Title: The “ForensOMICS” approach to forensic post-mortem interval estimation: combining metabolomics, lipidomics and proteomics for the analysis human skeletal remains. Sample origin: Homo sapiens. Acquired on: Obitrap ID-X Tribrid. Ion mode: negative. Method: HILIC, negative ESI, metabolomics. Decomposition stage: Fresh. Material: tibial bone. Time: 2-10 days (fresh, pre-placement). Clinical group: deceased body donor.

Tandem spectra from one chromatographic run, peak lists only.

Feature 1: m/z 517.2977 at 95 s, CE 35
112.9849:100 113.1145:7 113.9885:9 207.8128:7 401.2903:8

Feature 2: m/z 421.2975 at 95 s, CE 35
89.0238:100 128.1386:7 237.1016:6 266.9849:14 316.9817:35 336.9878:14 338.9688:6 357.2817:6 365.4471:7

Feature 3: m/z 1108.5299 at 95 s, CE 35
129.1662:72 213.1079:85 266.7403:92 499.1156:100

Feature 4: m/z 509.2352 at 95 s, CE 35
83.9458:59 105.0166:63 339.8119:60 509.2329:100

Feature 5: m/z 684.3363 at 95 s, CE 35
104.9799:15 112.9848:100 129.0495:11 231.1581:10 494.3998:11 503.8803:13

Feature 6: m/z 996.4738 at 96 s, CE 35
107.0097:35 176.1103:56 181.1321:59 299.2831:58 330.2932:62 454.2539:75 944.2735:100 996.4637:96

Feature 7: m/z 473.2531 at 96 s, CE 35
68.9952:23 72.0555:5 80.9158:6 112.9849:100 125.8562:5 131.8493:5 263.8388:5

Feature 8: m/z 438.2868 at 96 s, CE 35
83.7672:14 86.7573:14 104.0863:13 108.7918:14 131.6999:15 173.4037:100 297.6667:13 342.6726:15 403.0881:17

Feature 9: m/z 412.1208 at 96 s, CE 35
68.9952:45 112.9850:100 113.9882:9 151.1207:5 168.9885:71 185.8648:5 218.9848:16 302.3422:6 350.1440:7 368.9749:59 374.0463:6 391.3983:6

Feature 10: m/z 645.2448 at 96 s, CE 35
85.8759:9 88.9674:9 95.0650:11 118.9920:11 126.1514:11 126.9558:11 268.9818:100 308.1168:9 312.9705:17 609.3013:16

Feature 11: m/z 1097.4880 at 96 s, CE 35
119.0762:56 154.9271:65 185.8562:71 195.0878:68 325.0540:93 1077.5833:100

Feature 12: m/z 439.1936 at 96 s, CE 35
68.9953:43 112.9851:100 164.9331:41 165.8919:38 189.8823:31 238.7533:37 285.3431:34

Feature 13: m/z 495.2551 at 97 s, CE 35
85.9832:10 89.0237:11 118.9034:51 118.9919:36 122.1458:11 162.9813:10 168.9886:13 265.9861:11 305.8882:10 331.2647:15 430.9716:100 463.4924:12 495.2557:72

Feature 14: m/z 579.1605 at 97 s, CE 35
112.9850:100 159.0167:24 216.9260:26 225.8555:28 315.9001:26

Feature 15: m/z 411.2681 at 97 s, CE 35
66.8883:64 85.8877:67 104.9891:65 104.9929:89 112.9851:100 160.1706:67 165.0458:75 312.9151:80

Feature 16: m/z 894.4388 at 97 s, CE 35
92.9517:48 94.1076:42 108.9053:74 133.1591:66 245.9818:86 312.2139:100

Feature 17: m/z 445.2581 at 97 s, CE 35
68.9952:38 112.9849:100 380.9751:4

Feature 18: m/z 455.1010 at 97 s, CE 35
68.9953:25 70.0514:10 105.0199:11 105.9183:13 106.1464:11 112.9848:100 179.0813:11 198.1783:14 274.7358:11 285.3100:11 391.2320:32 401.8088:11 409.1827:12 409.2440:23

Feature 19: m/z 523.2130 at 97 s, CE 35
112.9848:100 115.9954:25 146.9576:19 190.9473:24 208.8086:22 265.2204:20 269.8747:22 271.9569:21 342.9494:20 351.3981:27 378.9790:36 482.8231:26 520.7021:25

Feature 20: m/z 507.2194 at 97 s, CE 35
112.9849:87 139.9910:31 141.0846:36 153.0670:33 175.0967:100 213.8873:39 417.2593:36 426.8872:40 427.1947:45 469.2391:64 484.8400:36

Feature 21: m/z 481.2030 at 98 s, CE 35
80.9627:66 82.9106:82 87.0759:85 112.9851:100 163.9911:73

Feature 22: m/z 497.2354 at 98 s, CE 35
112.9850:55 120.9005:38 152.0215:25 154.0462:27 159.1782:21 165.0679:42 208.0372:25 229.1292:34 451.2293:100

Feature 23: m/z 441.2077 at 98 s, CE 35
68.9952:23 112.9849:100 115.8693:6 124.0343:8 284.9090:7 326.0303:9 395.2020:10 441.2085:11

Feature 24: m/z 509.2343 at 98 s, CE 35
84.9234:27 112.9851:62 228.9792:29 283.1759:31 363.0422:28 410.0547:30 411.7794:28 463.2297:100 498.8572:33 509.2336:68

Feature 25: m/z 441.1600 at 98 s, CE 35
68.9952:24 71.9917:7 77.9363:6 95.0926:6 112.9849:100 316.9814:12 328.2373:6 346.2411:6 395.2027:7

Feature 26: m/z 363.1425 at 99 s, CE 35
118.9920:32 168.9886:91 297.1553:3 318.9781:100 327.1656:3

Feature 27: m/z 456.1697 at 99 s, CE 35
68.9951:28 76.0329:12 78.1045:12 104.9879:12 112.9849:100 285.2605:13 366.1768:15 395.6989:11 410.1683:14 410.2028:47 410.2449:14

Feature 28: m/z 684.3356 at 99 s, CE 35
81.9293:35 112.9847:100 180.0811:36 268.9811:38 368.9738:73 394.0005:40

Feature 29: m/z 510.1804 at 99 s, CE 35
83.0664:13 104.8546:14 112.9849:100 136.0700:15 185.8269:14 215.9625:15 252.0070:15 275.0464:14 349.9554:14 355.7115:16 464.2289:31

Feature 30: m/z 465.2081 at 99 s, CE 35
68.9952:34 76.9517:35 89.0239:100 112.9852:50 133.0498:51 268.9818:52 419.2024:46 427.2288:69 465.2065:44

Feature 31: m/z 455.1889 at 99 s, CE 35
68.9952:29 112.9849:100 151.0250:11 262.0068:10 303.1908:9 348.9108:11 374.0930:10 391.2325:28 402.3933:10 406.8830:11 409.1895:13 409.2185:36 409.2454:16 451.7822:10

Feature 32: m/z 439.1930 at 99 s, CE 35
68.9512:19 68.9953:45 84.0085:34 101.9090:24 108.1240:21 112.9849:100 375.9650:23 393.1927:21 397.7475:22

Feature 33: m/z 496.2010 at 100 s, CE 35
109.8720:21 112.9849:100 125.0524:25 143.0791:19 164.0709:94 215.0475:19 219.8114:20 221.9257:23 297.9179:21 311.2207:26 358.0261:20 431.9730:23 452.2258:29 467.8283:19

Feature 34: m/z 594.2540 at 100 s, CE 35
112.9851:23 119.0491:17 150.0707:16 168.9884:37 218.9852:19 256.2039:18 293.1751:27 318.9771:24 368.9761:40 369.9780:32 389.9713:16 518.2430:100 548.2521:74

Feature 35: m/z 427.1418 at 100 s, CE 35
68.9953:25 84.9096:15 96.9597:23 105.0104:14 112.9849:100 185.8514:14 225.8549:15 242.1764:15 342.9785:22 350.9235:15 381.1879:16 425.3173:14

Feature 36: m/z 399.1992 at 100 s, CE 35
68.9952:27 97.9282:19 112.9850:100 155.0820:18 236.7759:21 263.2007:22 279.1966:25 307.1899:48 312.0090:21 325.2002:98 353.1814:63

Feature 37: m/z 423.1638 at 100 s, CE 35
69.9530:67 89.0240:70 112.9849:100 127.0507:61 142.9615:58 330.9787:89 333.1536:67

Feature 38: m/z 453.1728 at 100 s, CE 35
68.9952:58 112.9849:100 153.0662:30 202.8555:30 274.7386:40 360.2693:36 368.1925:34 407.2081:40 434.1334:38

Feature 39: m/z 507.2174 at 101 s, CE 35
70.9570:11 80.0025:10 104.9917:13 104.9960:11 168.9887:30 292.1282:10 318.9783:100 436.9437:13 461.2147:24 469.2724:15 479.2599:23 497.9098:14

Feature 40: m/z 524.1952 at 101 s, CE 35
102.9337:37 112.9848:100 172.1078:37 219.0021:34 241.0909:35 243.1297:43 292.7570:33 383.8028:33 392.9751:43 394.1676:38 459.2793:37 478.2397:64 504.1634:35 515.7351:39

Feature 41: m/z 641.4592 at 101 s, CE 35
116.9523:18 171.1019:28 268.9822:21 281.9455:16 297.1562:19 309.2058:55 327.2164:19 329.2321:100 368.9758:43 451.7361:16 463.2710:26 595.3195:45 595.3669:21 605.3405:25

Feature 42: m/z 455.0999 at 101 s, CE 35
84.9935:24 87.9116:24 105.0121:26 112.9849:98 158.8959:27 275.0700:27 294.0282:24 391.2332:34 393.8886:25 409.2183:100

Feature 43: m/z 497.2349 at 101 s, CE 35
112.9849:25 164.0714:19 226.0393:18 276.7856:18 299.1703:19 368.9738:34 407.2021:20 422.4471:18 451.1974:29 451.2300:100 451.2659:79 451.3273:87 469.2781:23 493.6556:20

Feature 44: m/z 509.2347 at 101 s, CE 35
104.9936:14 168.9882:39 218.9851:19 284.9392:14 329.2326:15 368.9750:100 418.9708:41 463.2295:45 463.2660:51

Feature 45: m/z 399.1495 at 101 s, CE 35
66.9323:33 68.9952:45 84.0087:32 112.9850:100 296.8985:34 353.1810:98 389.3612:35

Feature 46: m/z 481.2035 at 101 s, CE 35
104.9953:31 112.9851:44 136.1188:29 151.0255:83 171.1148:28 213.0266:29 238.7447:28 311.2214:31 415.1977:45 435.2357:100 445.2122:37

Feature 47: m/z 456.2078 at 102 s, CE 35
72.0728:11 112.9849:19 125.0353:11 139.0168:11 227.9361:10 282.0236:11 349.2469:13 353.6608:11 366.9286:11 392.9750:100 409.4353:10 411.2003:20 411.2346:58 429.7604:11

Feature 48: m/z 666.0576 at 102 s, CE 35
184.0393:2 221.0595:1 249.0544:1 358.9988:2 486.0299:1 515.0435:1 543.0389:1 608.0640:1 620.0649:5 636.0604:2 652.0546:1 666.0574:100

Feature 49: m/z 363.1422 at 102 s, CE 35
61.9879:15 118.9920:36 168.9886:100 297.1550:7 299.1709:5 318.9781:93 320.1407:2 327.1652:11

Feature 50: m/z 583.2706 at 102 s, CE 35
99.0381:28 112.9848:44 127.0501:34 127.9001:30 174.0036:27 201.2416:31 207.0144:28 227.8916:30 250.0584:30 284.7410:37 392.9754:100 451.9215:32 547.2500:71

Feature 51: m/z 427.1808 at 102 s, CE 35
99.0191:17 112.9849:64 151.0249:18 293.2497:15 323.2181:18 374.4332:20 381.2132:100

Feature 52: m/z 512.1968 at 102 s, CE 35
89.0197:41 90.8667:45 105.0067:57 112.9851:67 127.0941:44 140.8226:47 214.1783:50 252.2626:54 264.2299:49 465.4960:48 466.2405:100

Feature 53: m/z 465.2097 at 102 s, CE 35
85.0154:76 96.9598:99 172.1469:81 181.1290:82 196.2044:94 212.1034:86 213.1107:100 230.2441:81 269.1608:87

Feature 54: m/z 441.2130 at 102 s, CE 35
68.9951:45 96.0745:39 104.0453:40 112.9850:100 127.0978:34 286.1058:36 288.7061:30 395.2046:83 423.7299:35

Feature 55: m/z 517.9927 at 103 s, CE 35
83.0998:8 93.1200:7 165.1637:10 168.9885:25 218.9853:16 254.2705:11 271.7642:10 277.1434:16 368.9752:70 460.2200:10 469.6869:9 472.2750:100

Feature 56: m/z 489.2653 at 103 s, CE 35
79.8732:38 112.9851:72 116.9481:47 453.2458:100

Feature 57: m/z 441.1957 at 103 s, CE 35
112.9849:100 121.9146:35 127.0506:45 136.9973:39 164.1061:40 395.2003:47

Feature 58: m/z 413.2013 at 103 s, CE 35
118.9920:9 168.9887:100 218.9852:27 367.1977:4 368.9750:84

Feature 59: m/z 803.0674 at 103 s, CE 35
87.9315:1 99.1104:1 100.0356:1 116.0816:1 167.9420:2 170.9566:2 258.0482:2 279.8550:2 341.8750:2 508.5000:2 596.5546:3 756.0670:9 803.0676:100

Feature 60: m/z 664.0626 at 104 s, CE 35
184.0392:2 221.0588:1 227.9709:1 265.1462:1 327.3805:1 357.0039:2 445.0776:1 480.0107:1 541.0434:1 618.0695:5 634.0640:2 650.0613:1 664.0630:100

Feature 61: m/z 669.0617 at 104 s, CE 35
159.1452:1 184.0396:2 260.7127:2 290.2099:1 297.1494:2 433.3219:2 454.1880:1 496.7301:1 518.0457:2 611.0666:1 623.0708:5 623.3603:2 639.0648:2 669.0632:100

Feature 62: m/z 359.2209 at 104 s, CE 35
65.0682:9 93.1050:9 139.9021:11 171.1019:13 203.2286:9 214.1556:13 251.0941:10 313.1512:12 313.1865:100 313.2369:42 341.2108:14 359.2209:20

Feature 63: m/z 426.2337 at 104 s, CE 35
69.0608:33 127.0504:33 380.1938:46 380.2287:52 398.2393:100

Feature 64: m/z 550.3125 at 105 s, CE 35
85.9305:14 265.1465:100 387.8681:14 392.7577:16

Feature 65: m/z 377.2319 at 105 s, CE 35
84.1098:50 115.0800:57 149.0805:49 290.8723:64 309.1516:100 313.1858:62 377.2309:80

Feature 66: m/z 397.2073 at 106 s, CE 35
84.0084:18 106.9546:16 129.1022:21 256.2589:21 277.2560:18 327.1000:22 352.1975:100 370.2078:33

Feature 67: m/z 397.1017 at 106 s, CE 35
104.9979:31 110.9990:32 131.0129:48 292.1177:30 323.1021:66 351.0974:100 351.1642:32 351.2034:65 397.1026:53

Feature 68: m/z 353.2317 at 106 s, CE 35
61.9221:14 96.9595:34 111.0444:16 115.0395:21 171.8707:15 307.1745:19 353.2322:100

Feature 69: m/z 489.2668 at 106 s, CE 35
80.9646:42 85.8710:43 100.9333:64 112.9850:62 174.8808:43 187.9527:56 347.9160:50 421.2252:100

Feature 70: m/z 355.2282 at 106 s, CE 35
69.9778:7 171.1017:9 182.0815:7 209.1171:15 211.1331:8 275.2010:10 291.1951:35 293.2111:34 297.1512:10 304.6766:8 309.2056:38 327.2017:24 337.2183:38 355.2281:100

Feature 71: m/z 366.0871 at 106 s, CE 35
81.9765:8 155.8750:8 292.0874:28 298.1549:100

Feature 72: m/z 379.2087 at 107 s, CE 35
146.9605:3 174.9551:8 183.0111:7 311.1671:100 311.2216:5

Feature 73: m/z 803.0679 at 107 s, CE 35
124.9149:3 126.9765:2 134.8533:3 152.8222:3 212.2191:3 271.3177:4 274.2828:4 278.0579:4 311.1671:11 465.6808:4 549.3053:4 605.7505:4 756.0645:9 803.0680:100

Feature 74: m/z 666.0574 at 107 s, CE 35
184.0392:2 221.0594:1 249.0544:1 358.9986:2 486.0296:1 515.0434:1 543.0372:1 620.0643:4 636.0594:2 652.0543:1 666.0574:100

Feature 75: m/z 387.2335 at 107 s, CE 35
112.9851:27 139.0506:20 154.0991:33 171.1019:47 209.1176:25 269.1755:31 281.2261:28 297.1540:24 297.1922:33 319.2266:32 341.1075:34 341.1816:31 341.2167:61 341.2541:100

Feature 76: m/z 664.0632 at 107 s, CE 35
249.0533:2 265.1465:7 277.1823:3 289.7542:2 297.1523:3 311.1675:4 513.1935:2 556.9888:2 618.0694:4 634.0651:2 664.0633:100

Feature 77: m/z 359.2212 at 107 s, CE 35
61.9875:5 67.8911:6 76.9656:6 107.9148:6 214.1548:6 249.7421:6 269.1594:7 276.7955:6 285.1913:12 291.1984:34 313.1521:10 313.1867:100 313.2203:12 313.2375:32

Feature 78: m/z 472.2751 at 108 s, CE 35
85.0546:10 191.8719:11 237.1334:12 256.2018:24 297.1512:17 319.1060:9 369.2847:15 382.2088:12 394.2088:34 426.1762:12 426.2367:18 426.2702:100 426.3063:59 457.4144:12

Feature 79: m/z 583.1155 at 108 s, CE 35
112.9849:11 174.9551:13 242.9421:7 265.1474:4 297.1515:8 310.9290:4 311.1671:100 311.1884:3 312.1703:8 325.1831:4 378.9165:3 379.1544:32 447.1414:3 537.3384:3

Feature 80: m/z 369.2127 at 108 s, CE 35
66.9699:42 129.1028:37 144.0572:35 163.1993:30 311.1674:100 323.1702:52 325.0947:50

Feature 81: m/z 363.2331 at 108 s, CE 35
61.0097:6 158.9772:5 171.1016:5 195.1380:14 225.0063:7 257.2254:6 277.2162:28 295.1359:6 295.2265:100 299.0250:13 301.2164:7 317.2085:26 318.9775:4 345.7988:3

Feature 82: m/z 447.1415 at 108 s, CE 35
112.9849:3 174.9551:9 183.0112:2 242.9422:5 311.1672:100 315.1926:2 379.1544:14 379.2096:2

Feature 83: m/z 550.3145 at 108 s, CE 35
112.9847:16 247.8745:11 265.1466:100 277.1830:34 278.1859:28 293.1778:22 311.1671:24

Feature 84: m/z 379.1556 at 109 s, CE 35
174.9550:5 183.0110:6 311.1671:100

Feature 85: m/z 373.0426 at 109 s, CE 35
104.9937:13 127.0504:13 202.2325:10 209.7557:10 225.0070:24 227.2790:11 255.8357:11 268.0740:10 281.1974:14 297.1555:23 327.1658:35 327.2024:100 327.2388:47 357.0124:30

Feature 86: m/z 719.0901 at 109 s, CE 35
95.9819:4 112.9856:18 174.9564:13 242.9447:6 248.9595:5 277.1843:7 291.1990:4 311.1691:100 379.1569:34 447.1415:8 477.7864:4 515.1301:7 643.7629:4 716.1516:4

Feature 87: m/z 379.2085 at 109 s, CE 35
174.9552:4 183.0112:8 311.1673:100

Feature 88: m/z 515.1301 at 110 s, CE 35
112.9849:5 174.9550:10 242.9422:6 310.9296:2 311.1671:100 379.1544:18 469.2773:3

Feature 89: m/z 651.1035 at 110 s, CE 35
112.9849:10 174.9550:13 242.9428:4 248.9594:3 265.1463:7 277.1826:5 291.1981:3 311.1671:100 325.1828:9 363.2137:3 378.9164:3 379.1542:32 447.1418:3 537.1666:3

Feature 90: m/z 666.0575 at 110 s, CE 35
184.0393:2 221.0594:1 249.0541:1 311.1668:1 325.1822:1 358.9988:2 486.0289:1 515.0430:1 543.0384:1 620.0643:4 636.0588:2 652.0544:1 666.0573:100

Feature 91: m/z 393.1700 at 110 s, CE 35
183.0110:8 325.1826:100
